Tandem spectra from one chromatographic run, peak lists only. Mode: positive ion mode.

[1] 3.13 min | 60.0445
m/e	Intensity
54.330	100.00

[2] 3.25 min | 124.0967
m/e	Intensity
57.026	28.43
67.068	31.78
68.049	63.51
75.890	28.88
77.044	29.84
96.044	100.00
96.081	43.38

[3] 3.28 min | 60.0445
m/e	Intensity
51.316	100.00

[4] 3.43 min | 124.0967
m/e	Intensity
63.969	25.51
81.070	25.22
91.078	28.79
91.104	27.23
96.044	100.00
96.081	45.34
112.039	37.00

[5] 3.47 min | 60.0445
m/e	Intensity
53.666	100.00

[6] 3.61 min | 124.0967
m/e	Intensity
68.049	38.80
80.049	42.50
83.060	31.83
89.060	42.53
96.044	100.00
96.081	46.20
106.065	48.72
112.039	48.89

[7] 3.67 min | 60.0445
m/e	Intensity
58.360	100.00

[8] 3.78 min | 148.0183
m/e	Intensity
56.906	6.29
84.044	20.13
138.034	100.00
148.018	75.00

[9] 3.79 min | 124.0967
m/e	Intensity
58.055	30.48
68.049	32.99
80.049	36.72
81.053	35.87
83.060	30.12
89.060	37.29
94.031	27.91
96.044	100.00
106.065	40.40
111.935	27.19

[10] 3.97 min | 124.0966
m/e	Intensity
80.049	38.67
83.060	44.90
89.060	43.37
96.044	100.00
96.081	85.75
106.065	62.10
112.039	42.40

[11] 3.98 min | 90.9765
m/e	Intensity
56.965	31.67
65.039	18.11
72.937	100.00
73.084	16.75

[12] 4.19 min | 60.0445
m/e	Intensity
59.771	100.00

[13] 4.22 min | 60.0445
m/e	Intensity
54.495	100.00

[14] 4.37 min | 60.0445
m/e	Intensity
52.991	100.00

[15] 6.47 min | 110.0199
m/e	Intensity
82.065	11.64
87.004	100.00
96.009	21.49

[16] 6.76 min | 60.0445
m/e	Intensity
60.207	100.00

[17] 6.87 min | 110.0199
m/e	Intensity
74.915	9.84
82.065	12.14
87.004	100.00
96.044	10.07

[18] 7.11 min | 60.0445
m/e	Intensity
59.853	100.00

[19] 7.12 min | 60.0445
m/e	Intensity
54.336	100.00
56.721	83.79

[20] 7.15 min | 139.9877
m/e	Intensity
57.935	19.59
74.096	10.91
116.972	100.00
139.988	5.64

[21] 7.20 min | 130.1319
m/e	Intensity
57.070	86.05
74.096	100.00
88.112	5.13

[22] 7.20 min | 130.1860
m/e	Intensity
57.070	82.39
74.096	100.00
88.112	4.41

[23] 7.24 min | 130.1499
m/e	Intensity
57.070	91.93
74.096	100.00
88.112	5.88

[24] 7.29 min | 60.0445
m/e	Intensity
54.423	100.00

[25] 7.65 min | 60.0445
m/e	Intensity
50.248	100.00

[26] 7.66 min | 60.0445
m/e	Intensity
51.185	100.00

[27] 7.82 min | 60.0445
m/e	Intensity
51.987	100.00
54.232	90.77
57.177	93.41

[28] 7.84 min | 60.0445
m/e	Intensity
52.016	75.34
52.561	100.00

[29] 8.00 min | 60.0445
m/e	Intensity
56.673	100.00

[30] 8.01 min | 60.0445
m/e	Intensity
51.543	99.76
52.775	100.00
53.384	96.44

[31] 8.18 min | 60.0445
m/e	Intensity
50.447	71.34
50.675	78.71
50.867	84.77
52.254	83.50
53.490	100.00
56.689	79.05

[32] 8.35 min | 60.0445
m/e	Intensity
51.316	85.89
52.251	98.49
52.806	100.00
54.314	77.54

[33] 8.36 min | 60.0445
m/e	Intensity
51.677	97.51
53.564	100.00

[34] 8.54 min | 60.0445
m/e	Intensity
55.312	100.00

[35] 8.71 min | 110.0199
m/e	Intensity
82.065	35.37
87.004	100.00
93.070	24.58
96.009	18.71

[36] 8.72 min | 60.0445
m/e	Intensity
51.406	100.00

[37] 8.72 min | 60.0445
m/e	Intensity
53.631	88.82
54.751	100.00

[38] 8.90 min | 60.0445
m/e	Intensity
55.557	100.00

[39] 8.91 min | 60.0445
m/e	Intensity
58.369	100.00

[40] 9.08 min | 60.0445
m/e	Intensity
52.015	87.55
54.607	100.00

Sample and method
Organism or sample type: Komagataella phaffii
Acquired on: Q Exactive HF
Run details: method: reverse phase, positive mode, DDA, Q Exactive HF
Data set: Komagataella phaffii metabolites RP ACN
